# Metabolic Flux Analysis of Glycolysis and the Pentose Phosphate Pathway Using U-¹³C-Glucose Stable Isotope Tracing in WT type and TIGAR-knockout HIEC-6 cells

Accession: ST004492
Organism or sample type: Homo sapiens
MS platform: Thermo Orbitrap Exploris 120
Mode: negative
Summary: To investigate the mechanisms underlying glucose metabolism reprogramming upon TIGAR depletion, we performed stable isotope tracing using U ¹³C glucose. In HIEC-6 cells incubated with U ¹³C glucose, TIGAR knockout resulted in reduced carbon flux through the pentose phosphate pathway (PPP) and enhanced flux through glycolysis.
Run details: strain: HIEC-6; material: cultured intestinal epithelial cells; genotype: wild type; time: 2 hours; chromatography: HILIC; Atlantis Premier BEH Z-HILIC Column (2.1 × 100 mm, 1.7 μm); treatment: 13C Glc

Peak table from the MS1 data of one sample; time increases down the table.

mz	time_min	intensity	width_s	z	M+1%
193.090	0.56	1.4e6	1	-	-
209.095	0.56	1.3e6	1	-	-
172.991	0.56	9.2e5	1	-	-
185.118	0.56	7.7e5	2	1	15
452.278	0.56	7.3e5	2	1	25
498.263	0.56	7.2e5	2	1	27
514.325	0.56	6.7e5	1	1	25
177.092	0.56	6.2e5	1	-	-
221.082	0.56	4.9e5	1	-	-
483.170	0.56	4.0e5	1	1	21
149.061	0.56	3.6e5	1	-	-
343.213	0.56	3.6e5	2	-	-
165.056	0.56	3.6e5	1	-	-
435.252	0.56	3.4e5	2	1	35
349.106	0.56	3.4e5	1	-	-
277.072	0.56	3.3e5	1	-	-
225.161	0.56	3.2e5	1	-	-
255.103	0.56	3.1e5	1	-	-
197.118	0.56	2.8e5	2	-	-
129.092	0.56	2.5e5	1	-	-
301.202	0.56	2.5e5	1	-	-
181.051	0.56	2.4e5	1	-	-
444.224	0.56	2.1e5	2	-	-
259.192	0.56	1.9e5	1	-	-
94.030	0.56	1.9e5	1	-	-
498.289	0.56	1.3e6	2	1	26
285.126	0.56	9.8e5	2	1	16
134.047	0.56	4.5e5	2	-	-
173.118	0.56	4.4e5	1	-	-
329.191	0.56	3.3e5	1	-	-
450.263	0.56	2.2e5	2	-	-
171.060	0.57	7.7e5	1	-	-
112.986	0.57	3.9e5	1	-	-
514.140	0.57	3.0e5	1	-	-
418.069	0.57	1.4e6	2	1	18
380.221	0.57	4.4e5	3	-	-
355.073	0.57	3.7e5	2	-	-
667.190	0.57	3.4e5	1	1	46
166.015	0.57	2.3e5	2	-	-
342.101	0.57	2.1e5	2	-	-
415.095	0.57	1.3e6	2	1	21
431.022	0.57	2.6e5	2	1	17
461.962	0.57	2.4e5	2	-	-
158.061	0.57	2.1e5	2	-	-
689.172	0.57	2.0e5	2	-	-
473.009	0.57	1.9e5	2	-	-
136.892	0.58	1.2e6	26	-	-
391.050	0.58	3.6e5	2	1	22
201.025	0.58	2.2e5	45	-	-
194.906	0.58	1.3e6	2	-	-
117.929	0.60	8.0e5	2	-	-
188.986	0.60	3.4e5	2	-	-
195.906	0.61	3.1e5	46	-	-
160.936	0.62	9.2e5	1	-	-
165.837	0.62	3.1e5	3	-	-
117.929	0.62	9.1e5	1	-	-
159.939	0.62	4.7e5	2	1	7
163.840	0.63	3.2e5	3	-	-
171.049	0.63	3.6e5	4	-	-
146.966	0.64	4.3e5	5	-	-
141.017	0.65	1.4e6	10	-	-
165.837	0.65	3.6e5	2	-	-
192.049	0.67	5.7e5	2	-	-
117.929	0.68	1.0e6	4	-	-
146.966	0.68	4.3e5	2	-	-
119.947	0.68	2.3e5	8	-	-
160.935	0.69	1.2e6	12	-	-
241.083	0.69	4.5e5	7	-	-
118.927	0.69	2.9e5	5	-	-
159.939	0.70	5.1e5	7	-	-
114.934	0.71	4.6e5	2	-	-
117.929	0.71	1.1e6	2	-	-
73.029	0.71	3.4e5	4	-	-
168.989	0.72	1.2e6	11	-	-
207.012	0.73	4.9e5	6	-	-
171.049	0.73	3.6e5	6	1	10
117.929	0.73	1.0e6	2	-	-
162.903	0.73	3.2e5	2	-	-
347.244	0.73	2.6e5	18	-	-
154.947	0.73	2.4e5	4	-	-
164.900	0.73	2.3e5	2	-	-
99.926	0.74	2.8e5	43	-	-
142.925	0.74	3.0e5	18	-	-
118.927	0.74	2.8e5	4	-	-
165.837	0.75	3.8e5	5	-	-
192.049	0.75	9.2e5	4	-	-
163.840	0.75	4.0e5	7	-	-
168.989	0.76	1.1e6	2	-	-
159.939	0.76	5.0e5	2	-	-
114.934	0.76	4.3e5	3	-	-
85.004	0.77	3.0e5	18	-	-
146.966	0.77	4.8e5	2	-	-
163.840	0.77	3.5e5	7	-	-
115.076	0.77	2.6e5	2	-	-
119.947	0.77	2.5e5	1	-	-
141.017	0.78	1.4e6	2	-	-
117.929	0.78	9.9e5	6	-	-
161.914	0.78	2.5e5	30	-	-
137.024	0.78	2.0e5	4	-	-
101.061	0.78	4.3e5	1	-	-
